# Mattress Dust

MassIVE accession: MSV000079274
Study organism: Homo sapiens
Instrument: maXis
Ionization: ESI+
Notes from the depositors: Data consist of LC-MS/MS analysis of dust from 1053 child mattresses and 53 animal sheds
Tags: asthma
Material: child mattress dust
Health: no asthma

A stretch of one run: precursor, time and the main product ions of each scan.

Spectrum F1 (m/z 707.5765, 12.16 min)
705.508 6
707.578 100

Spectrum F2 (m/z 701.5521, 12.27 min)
281.247 8
309.279 43
310.282 7
699.533 5
701.552 100

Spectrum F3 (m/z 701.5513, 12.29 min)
309.279 32
310.282 5
699.540 7
701.554 100

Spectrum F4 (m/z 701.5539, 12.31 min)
281.248 3
309.280 19
310.283 5
699.545 4
701.553 100

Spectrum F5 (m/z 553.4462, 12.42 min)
142.940 14
550.628 8
551.634 5
553.445 100

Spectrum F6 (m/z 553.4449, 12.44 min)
142.939 19
550.625 15
551.635 10
553.445 100

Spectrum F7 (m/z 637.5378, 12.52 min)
635.520 5
637.539 100

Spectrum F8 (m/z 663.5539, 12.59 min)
227.201 13
311.300 3
663.555 100

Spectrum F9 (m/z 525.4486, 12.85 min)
250.253 7
523.431 10
525.449 100

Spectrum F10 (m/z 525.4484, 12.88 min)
250.257 5
523.431 8
525.449 100

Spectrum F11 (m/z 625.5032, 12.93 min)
625.440 2
625.504 100
625.949 3

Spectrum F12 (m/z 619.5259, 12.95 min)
199.170 12
227.200 30
228.207 4
619.525 100
